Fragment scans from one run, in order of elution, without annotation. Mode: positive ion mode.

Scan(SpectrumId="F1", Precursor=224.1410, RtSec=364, peaks=[(165.056, 999), (93.071, 408), (121.065, 350), (101.951, 262), (166.059, 107), (79.054, 70), (137.965, 63), (100.112, 49), (58.064, 41), (94.074, 38), (142.978, 36), (138.971, 33), (60.082, 32), (119.048, 32), (122.070, 31), (143.123, 28), (91.057, 23), (141.938, 20), (83.089, 18), (179.126, 15), (99.971, 14), (102.926, 14), (140.925, 13), (182.959, 13), (184.101, 13), (165.127, 12), (113.959, 12)])

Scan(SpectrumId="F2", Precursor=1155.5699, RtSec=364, peaks=[(493.121, 999), (685.421, 632), (685.385, 401), (494.110, 200), (1056.551, 185), (467.984, 170), (241.199, 125), (686.420, 115), (494.129, 114), (401.316, 104), (807.409, 96), (865.600, 96), (426.282, 89), (184.082, 88), (843.324, 82), (904.386, 82), (1004.429, 82), (805.254, 81), (1068.278, 79), (403.344, 77), (437.329, 77), (810.464, 76), (97.027, 74), (537.210, 74), (826.297, 74), (1058.420, 74), (395.155, 71), (1109.827, 69), (200.085, 67), (668.339, 66), (945.733, 66), (1081.455, 64), (441.091, 62), (1109.694, 62), (959.395, 61), (131.050, 59)])

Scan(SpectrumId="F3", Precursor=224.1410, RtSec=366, peaks=[(165.055, 999), (121.065, 325), (93.070, 306), (101.951, 226), (166.060, 112), (79.056, 58), (58.064, 53), (137.966, 52), (60.081, 40), (100.113, 39), (138.971, 39), (142.975, 33), (94.074, 32), (91.053, 31), (141.936, 27), (77.039, 23), (143.120, 21), (119.052, 20), (208.165, 17), (182.961, 16), (99.969, 16), (181.005, 13), (136.046, 12), (83.085, 12), (143.957, 11), (97.967, 10), (140.930, 10)])

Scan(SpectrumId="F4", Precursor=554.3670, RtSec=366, peaks=[(184.073, 999), (104.108, 879), (520.340, 775), (397.182, 272), (521.344, 251), (278.116, 199), (515.201, 192), (469.067, 188), (417.025, 179), (505.327, 161), (146.053, 154), (281.180, 149), (417.312, 145), (521.377, 143), (435.252, 136), (502.317, 136), (280.175, 129), (464.299, 127), (495.390, 127), (535.246, 124), (99.009, 120), (226.092, 120), (529.116, 115), (435.325, 115), (513.146, 113), (245.219, 109), (472.091, 109), (245.069, 106), (86.093, 104), (536.345, 102), (549.562, 102), (262.899, 97), (299.104, 97), (245.164, 93), (305.214, 93), (408.336, 93)])

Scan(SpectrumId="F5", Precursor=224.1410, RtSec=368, peaks=[(165.055, 999), (93.071, 367), (121.065, 286), (101.951, 200), (166.060, 73), (100.112, 60), (119.050, 59), (79.055, 49), (91.056, 46), (94.075, 38), (58.065, 26), (182.963, 25), (122.070, 22), (60.080, 21), (142.975, 20), (99.971, 16), (141.937, 15), (98.963, 14), (144.120, 14), (167.060, 13), (143.117, 13), (137.967, 13), (103.056, 12), (147.036, 11)])

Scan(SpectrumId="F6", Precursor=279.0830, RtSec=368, peaks=[(201.048, 999), (195.931, 863), (197.925, 571), (156.888, 411), (95.087, 344), (175.156, 344), (109.101, 311), (245.229, 300), (96.089, 288), (156.902, 281), (83.084, 255), (261.781, 243), (97.064, 225), (197.940, 223), (121.102, 222), (241.007, 222), (158.886, 213), (214.221, 208), (193.932, 193), (81.072, 190), (154.904, 190), (177.090, 187), (202.052, 187), (177.922, 175), (142.079, 166), (179.914, 157), (116.933, 154), (256.918, 145), (196.937, 139), (137.099, 133), (179.178, 133), (197.025, 127), (232.013, 127), (149.099, 125), (109.024, 122), (262.223, 119)])

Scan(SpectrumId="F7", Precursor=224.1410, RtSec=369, peaks=[(165.055, 999), (93.071, 358), (121.065, 328), (101.950, 229), (166.056, 141), (58.066, 63), (119.048, 58), (100.113, 48), (79.053, 47), (122.067, 35), (142.978, 34), (141.934, 32), (137.964, 27), (182.967, 25), (143.118, 24), (99.969, 23), (94.074, 19), (97.974, 17), (83.087, 16), (60.077, 16), (180.175, 12), (125.073, 12)])

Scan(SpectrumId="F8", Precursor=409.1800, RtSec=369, peaks=[(271.917, 999), (371.157, 791), (310.274, 572), (275.060, 559), (293.105, 528), (353.181, 487), (187.151, 449), (371.251, 431), (327.095, 416), (213.120, 400), (338.236, 400), (366.261, 360), (136.931, 352), (245.122, 328), (297.041, 328), (170.029, 320), (145.095, 312), (262.086, 312), (234.914, 296), (311.079, 296), (155.983, 288), (244.091, 288), (393.284, 288), (362.229, 280), (168.063, 272), (282.946, 272), (360.761, 272), (378.176, 272), (267.846, 271), (204.148, 264)])

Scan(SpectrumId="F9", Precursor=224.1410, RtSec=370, peaks=[(165.055, 999), (93.070, 372), (121.065, 300), (101.949, 191), (166.058, 80), (79.055, 75), (141.937, 51), (100.113, 43), (122.068, 40), (137.963, 35), (60.081, 31), (142.975, 31), (119.051, 30), (138.971, 29), (99.969, 26), (58.066, 25), (94.074, 20), (91.056, 20), (103.055, 19), (142.941, 17), (83.086, 16), (120.053, 15), (182.964, 13), (180.126, 12), (111.982, 12), (102.926, 11), (77.036, 11)])

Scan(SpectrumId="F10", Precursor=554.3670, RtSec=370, peaks=[(184.074, 999), (104.106, 606), (536.340, 487), (141.072, 244), (520.335, 240), (131.051, 233), (424.205, 207), (424.228, 172), (518.328, 146), (521.345, 143), (278.108, 126), (514.071, 121), (539.369, 112), (289.111, 111), (425.208, 103), (382.187, 93), (396.155, 89), (120.043, 87), (396.293, 80), (404.196, 80), (136.066, 79), (350.296, 77), (406.125, 77), (185.076, 75), (385.670, 75), (484.679, 75), (211.149, 74), (377.211, 74), (283.199, 73), (418.323, 70), (109.095, 70), (260.996, 69), (508.758, 69), (397.182, 67), (171.096, 67), (405.273, 67)])

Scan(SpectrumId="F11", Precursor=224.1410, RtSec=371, peaks=[(165.056, 999), (93.071, 415), (121.066, 311), (101.951, 227), (166.057, 111), (79.055, 71), (142.975, 45), (119.050, 44), (91.055, 44), (100.113, 39), (137.964, 29), (94.071, 24), (141.937, 24), (182.964, 23), (58.066, 22), (97.946, 22), (60.080, 21), (122.063, 21), (138.969, 18), (114.950, 15), (83.088, 13), (97.968, 13), (139.983, 13), (77.037, 13)])

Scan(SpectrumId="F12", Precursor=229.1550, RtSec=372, peaks=[(177.109, 999), (58.065, 828), (153.055, 792), (98.965, 720), (148.915, 680), (145.100, 612), (164.933, 612), (189.115, 603), (131.086, 593), (204.050, 545), (189.944, 517), (212.239, 499), (95.091, 423), (160.071, 423), (172.055, 423), (148.905, 418), (131.107, 405), (105.942, 396), (168.130, 396), (87.049, 369), (119.051, 369), (148.086, 351), (212.223, 345), (149.910, 324), (187.087, 324)])

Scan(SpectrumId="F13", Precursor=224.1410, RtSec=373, peaks=[(165.056, 999), (93.071, 306), (101.951, 281), (121.065, 264), (79.055, 116), (166.059, 100), (122.068, 46), (100.114, 44), (137.963, 32), (119.051, 31), (58.064, 31), (91.054, 25), (60.079, 23), (98.972, 22), (182.963, 20), (94.071, 19), (138.971, 18), (99.963, 16), (142.979, 16), (139.975, 15), (80.062, 13), (149.022, 11), (101.120, 11)])

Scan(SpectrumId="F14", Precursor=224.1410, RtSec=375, peaks=[(165.055, 999), (93.070, 320), (121.065, 265), (101.951, 193), (79.055, 95), (166.056, 92), (141.937, 63), (119.049, 52), (58.064, 51), (142.977, 50), (100.114, 42), (91.053, 31), (122.072, 29), (94.070, 25), (182.970, 23), (99.970, 23), (137.969, 19), (138.972, 19), (143.115, 18), (83.087, 17), (109.100, 14), (97.966, 13), (183.092, 13), (95.086, 12), (60.081, 11)])

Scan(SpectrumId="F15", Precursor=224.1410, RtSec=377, peaks=[(165.055, 999), (93.070, 404), (121.065, 332), (101.951, 258), (166.061, 115), (79.054, 72), (100.111, 47), (167.061, 38), (119.053, 38), (137.964, 34), (91.055, 31), (142.980, 27), (122.067, 25), (99.969, 24), (83.088, 23), (77.038, 23), (60.081, 19), (97.967, 17), (208.225, 17), (58.065, 16), (141.942, 14), (103.051, 14), (183.094, 13), (98.969, 13)])

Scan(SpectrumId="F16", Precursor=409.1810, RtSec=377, peaks=[(369.165, 999), (227.114, 711), (240.149, 679), (240.180, 639), (351.186, 639), (165.125, 591), (274.221, 560), (371.163, 517), (157.099, 496), (201.161, 479), (282.278, 479), (306.204, 456), (179.126, 440), (244.124, 432), (249.176, 408), (286.254, 408), (385.176, 392), (214.947, 376), (243.107, 376), (295.167, 368), (306.116, 368), (310.039, 368), (288.041, 352), (343.377, 336), (348.149, 336), (272.239, 320), (69.068, 312), (250.080, 312), (268.942, 299), (217.176, 296), (332.044, 296), (117.958, 288), (294.915, 288), (200.111, 280)])

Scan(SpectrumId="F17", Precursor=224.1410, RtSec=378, peaks=[(165.055, 999), (121.065, 291), (93.071, 289), (101.951, 247), (79.054, 107), (166.059, 100), (142.974, 51), (91.054, 35), (58.065, 32), (182.961, 31), (122.069, 31), (100.113, 28), (138.972, 26), (119.048, 26), (94.075, 25), (137.967, 21), (99.970, 20), (143.123, 17), (141.936, 16), (60.077, 13), (60.083, 11)])

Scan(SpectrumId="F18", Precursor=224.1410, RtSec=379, peaks=[(165.055, 999), (93.070, 411), (121.066, 375), (101.951, 243), (79.054, 120), (166.058, 91), (100.112, 89), (119.048, 55), (142.975, 37), (94.077, 37), (122.070, 32), (167.062, 31), (60.080, 27), (77.039, 20), (99.967, 19), (114.946, 18), (58.065, 17), (91.048, 16), (130.091, 16), (182.959, 16), (137.960, 15), (102.928, 14), (141.936, 14)])

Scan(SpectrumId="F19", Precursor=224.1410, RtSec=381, peaks=[(165.055, 999), (93.070, 351), (121.065, 305), (101.950, 126), (79.054, 107), (166.061, 99), (58.065, 54), (119.049, 52), (100.112, 39), (122.069, 35), (141.937, 34), (91.056, 27), (60.080, 23), (143.112, 23), (165.079, 22), (167.061, 20), (142.978, 19), (99.971, 16), (137.967, 16), (77.037, 15), (197.081, 14), (181.133, 13)])

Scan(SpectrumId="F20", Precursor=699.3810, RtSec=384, peaks=[(184.073, 999), (682.396, 876), (682.427, 643), (683.398, 492), (395.146, 489), (373.282, 370), (495.274, 311), (525.259, 269), (684.409, 258), (274.894, 220), (656.403, 220), (83.049, 213), (579.078, 203), (602.532, 203), (659.361, 196), (185.070, 192), (315.237, 182), (693.764, 182), (270.939, 171), (314.274, 168), (407.318, 164), (422.992, 164), (683.374, 159), (185.133, 157), (447.242, 157), (157.103, 154), (177.125, 154), (225.109, 154), (304.830, 150), (600.530, 150), (645.471, 150), (153.026, 147), (357.156, 147), (281.171, 143), (683.423, 142), (499.117, 140)])

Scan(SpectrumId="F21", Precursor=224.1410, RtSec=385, peaks=[(165.056, 999), (93.070, 324), (121.066, 260), (101.950, 188), (79.055, 71), (166.060, 60), (91.053, 43), (142.978, 41), (100.114, 29), (141.935, 28), (122.073, 27), (208.036, 26), (58.065, 25), (99.970, 25), (60.079, 23), (182.960, 21), (103.051, 19), (94.075, 18), (119.050, 16), (135.116, 16), (138.969, 15), (143.956, 14), (102.925, 13), (179.129, 13), (83.090, 13), (137.969, 13), (98.966, 12), (149.021, 12), (68.998, 11)])

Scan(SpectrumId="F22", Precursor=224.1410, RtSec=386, peaks=[(165.055, 999), (93.070, 366), (121.065, 325), (101.950, 217), (166.060, 111), (79.055, 92), (119.051, 88), (100.111, 53), (58.066, 51), (182.961, 37), (91.055, 35), (142.981, 30), (99.972, 28), (94.073, 27), (122.069, 25), (137.965, 19), (141.937, 18), (102.933, 16), (60.083, 16), (167.060, 14), (143.959, 14), (138.969, 14), (145.961, 13)])

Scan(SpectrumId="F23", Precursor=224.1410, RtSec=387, peaks=[(165.055, 999), (93.070, 321), (121.065, 319), (101.951, 187), (166.059, 89), (79.055, 76), (119.051, 53), (100.112, 44), (142.979, 44), (122.068, 30), (147.040, 23), (58.066, 23), (182.963, 22), (143.114, 19), (141.936, 19), (77.038, 15), (91.056, 15), (137.962, 15), (94.074, 15), (83.084, 15), (208.170, 13), (178.079, 12)])

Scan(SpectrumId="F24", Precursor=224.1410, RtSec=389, peaks=[(165.055, 999), (121.064, 313), (93.070, 249), (101.949, 171), (119.049, 88), (79.056, 80), (166.057, 78), (94.073, 48), (142.974, 43), (137.965, 40), (58.066, 37), (91.055, 37), (100.111, 36), (60.080, 33), (122.070, 33), (182.962, 31), (167.059, 25), (138.969, 19), (109.103, 16), (107.087, 15), (141.940, 15), (135.046, 14), (119.963, 13), (101.109, 13), (80.059, 12)])

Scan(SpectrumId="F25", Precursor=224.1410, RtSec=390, peaks=[(165.055, 999), (121.065, 366), (93.070, 273), (101.951, 151), (79.055, 75), (166.058, 67), (100.112, 49), (122.070, 42), (58.065, 37), (60.081, 33), (94.074, 32), (182.961, 31), (137.963, 29), (119.050, 29), (91.055, 23), (142.979, 19), (80.057, 14), (167.057, 13), (83.092, 12), (182.970, 12), (120.053, 11)])

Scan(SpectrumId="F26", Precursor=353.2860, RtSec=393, peaks=[(261.221, 999), (243.210, 249), (262.225, 186), (95.086, 121), (149.133, 105), (109.101, 101), (135.115, 94), (123.118, 92), (133.103, 83), (173.135, 81), (187.148, 81), (121.099, 75), (163.147, 73), (119.085, 61), (161.134, 59), (335.255, 59), (145.100, 54), (131.084, 49), (159.115, 49), (103.076, 49), (175.149, 48), (148.124, 40), (67.054, 34), (174.135, 34), (107.084, 33), (137.129, 33), (93.074, 31), (242.206, 31), (81.070, 30), (165.126, 30), (124.121, 29), (254.864, 28), (147.114, 28), (254.903, 26), (117.073, 24), (260.214, 24)])

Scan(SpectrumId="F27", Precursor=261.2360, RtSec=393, peaks=[(136.931, 999), (119.048, 438), (243.209, 336), (149.132, 315), (93.070, 279), (135.115, 258), (121.103, 236), (107.084, 214), (119.056, 212), (118.921, 207), (140.925, 190), (151.134, 177), (219.173, 163), (163.150, 162), (81.073, 129), (164.927, 117), (120.083, 113), (183.174, 103), (223.097, 98), (153.000, 97), (245.144, 94), (162.945, 92), (95.082, 90), (205.098, 86), (83.048, 85), (187.079, 85), (220.106, 83), (218.049, 82), (56.963, 77), (161.908, 77), (244.113, 76), (223.987, 71), (244.223, 70), (249.007, 67), (161.131, 65), (133.102, 64)])

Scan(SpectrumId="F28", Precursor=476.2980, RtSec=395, peaks=[(335.259, 999), (336.263, 268), (304.265, 111), (261.222, 92), (458.267, 63), (173.025, 54), (62.061, 42), (305.271, 42), (262.218, 40), (415.230, 40), (337.274, 32), (155.013, 31), (243.214, 28), (109.102, 25), (142.030, 25), (198.050, 24), (149.133, 18), (216.058, 18), (119.087, 16), (123.123, 14), (269.145, 13), (132.088, 13), (179.180, 13), (459.263, 13), (161.130, 12), (318.245, 12), (373.127, 12), (121.102, 12), (317.260, 12), (147.116, 12), (96.090, 11), (187.151, 11), (396.124, 11), (96.021, 11), (337.253, 11), (224.236, 11)])

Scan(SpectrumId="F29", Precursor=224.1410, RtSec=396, peaks=[(165.056, 999), (121.066, 296), (93.071, 284), (101.952, 176), (79.056, 79), (166.060, 71), (100.112, 42), (91.056, 32), (99.971, 32), (94.073, 31), (119.049, 30), (60.082, 27), (182.965, 27), (137.964, 26), (122.069, 22), (58.065, 21), (143.960, 21), (138.971, 21), (77.038, 16), (142.972, 16), (141.936, 14), (142.982, 11)])

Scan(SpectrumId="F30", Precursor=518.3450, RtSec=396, peaks=[(184.074, 999), (104.108, 636), (500.313, 231), (501.317, 76), (185.076, 63), (105.110, 34), (258.110, 27), (335.256, 21), (86.096, 19), (441.241, 14), (186.079, 12), (502.319, 11), (184.112, 11)])

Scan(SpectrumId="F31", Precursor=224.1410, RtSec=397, peaks=[(165.055, 999), (121.065, 396), (93.070, 311), (101.950, 175), (166.058, 110), (79.054, 71), (100.111, 42), (119.048, 39), (58.065, 38), (94.074, 36), (122.069, 34), (60.082, 33), (137.967, 31), (138.973, 29), (99.971, 29), (91.054, 19), (77.038, 18), (93.096, 16), (182.961, 15), (103.058, 14), (143.123, 13)])

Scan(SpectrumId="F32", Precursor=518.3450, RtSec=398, peaks=[(184.074, 999), (104.108, 619), (500.313, 228), (501.316, 71), (185.076, 61), (105.110, 41), (335.255, 30), (258.110, 24), (86.097, 16), (502.320, 14), (186.078, 10)])

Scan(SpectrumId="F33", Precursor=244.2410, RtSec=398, peaks=[(62.060, 999), (227.200, 800), (226.216, 262), (228.204, 209), (71.083, 161), (183.174, 126), (95.086, 114), (124.088, 100), (85.102, 96), (109.102, 95), (83.087, 90), (229.196, 42), (161.977, 41), (184.176, 39), (96.090, 38), (63.063, 35), (227.173, 28), (116.947, 28), (123.114, 27), (97.103, 26), (149.139, 25), (143.966, 23), (165.164, 22), (113.130, 22), (206.182, 20), (185.130, 19), (81.070, 18), (124.077, 18), (149.167, 17), (107.047, 17), (57.071, 16), (161.987, 16), (67.052, 15), (72.089, 15), (86.110, 15), (162.071, 14)])

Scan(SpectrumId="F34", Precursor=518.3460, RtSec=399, peaks=[(184.074, 999), (104.107, 619), (500.313, 241), (335.259, 170), (185.076, 57), (501.311, 55), (336.261, 51), (258.108, 37), (105.110, 35), (261.222, 34), (502.319, 17), (106.047, 16), (415.226, 15), (88.040, 14), (419.329, 13), (348.247, 12), (262.223, 12), (86.097, 12), (121.101, 11), (481.167, 10)])

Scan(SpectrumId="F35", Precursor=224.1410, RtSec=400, peaks=[(165.055, 999), (93.070, 307), (121.066, 295), (101.951, 219), (79.054, 98), (166.059, 81), (60.082, 53), (119.050, 36), (100.109, 34), (91.055, 30), (58.066, 28), (94.074, 26), (182.958, 24), (99.974, 20), (99.965, 19), (122.068, 17), (137.963, 16), (98.964, 16), (100.119, 14), (142.978, 13), (143.119, 13)])

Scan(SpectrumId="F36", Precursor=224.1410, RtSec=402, peaks=[(165.055, 999), (93.070, 330), (121.065, 268), (101.951, 181), (79.054, 100), (166.059, 94), (100.113, 30), (94.074, 28), (60.081, 23), (119.052, 20), (58.064, 20), (91.056, 19), (77.038, 17), (165.027, 15), (122.066, 14), (142.979, 14), (138.977, 13), (182.964, 13), (99.968, 12)])

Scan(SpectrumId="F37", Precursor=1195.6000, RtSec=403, peaks=[(419.331, 999), (437.338, 489), (567.384, 450), (725.435, 368), (585.401, 335), (493.119, 331), (407.333, 331), (511.349, 314), (586.398, 312), (420.330, 264), (512.358, 260), (455.351, 242), (568.388, 195), (438.349, 192), (437.354, 187), (105.033, 181), (401.319, 171), (726.462, 169), (211.149, 165), (425.334, 156), (131.048, 139), (529.368, 138), (191.180, 131), (726.423, 113), (229.163, 107), (263.087, 103), (321.080, 103), (530.370, 103), (456.356, 99), (727.459, 98), (603.404, 93), (339.093, 92), (307.082, 91), (541.370, 83), (587.404, 83), (389.316, 77)])

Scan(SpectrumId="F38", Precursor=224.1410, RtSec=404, peaks=[(165.055, 999), (93.070, 327), (121.065, 285), (101.950, 176), (79.054, 116), (166.058, 104), (119.047, 66), (122.066, 43), (100.113, 33), (91.053, 30), (138.971, 29), (58.065, 24), (179.129, 18), (99.969, 17), (141.934, 14), (142.972, 13), (77.039, 13), (80.056, 13), (60.080, 13), (182.966, 12), (161.915, 12)])

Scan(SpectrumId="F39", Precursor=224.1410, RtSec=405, peaks=[(165.055, 999), (93.071, 283), (121.066, 281), (101.950, 168), (79.054, 82), (166.056, 74), (91.054, 41), (100.114, 31), (94.075, 30), (119.048, 30), (143.119, 28), (58.064, 28), (137.964, 25), (122.070, 23), (138.972, 19), (120.056, 18), (182.961, 18), (77.040, 15), (60.080, 15), (99.969, 13), (142.975, 12), (143.960, 12), (207.210, 11), (83.085, 11), (96.938, 11)])

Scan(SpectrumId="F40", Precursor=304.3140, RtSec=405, peaks=[(212.237, 999), (91.054, 460), (139.042, 140), (213.242, 128), (58.063, 83)])

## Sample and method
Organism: Camellia sinensis
Sample: material: green tea
Study: Interlaboratory Comparison of Untargeted Mass Spectrometry Data Uncovers Underlying Causes for Variability
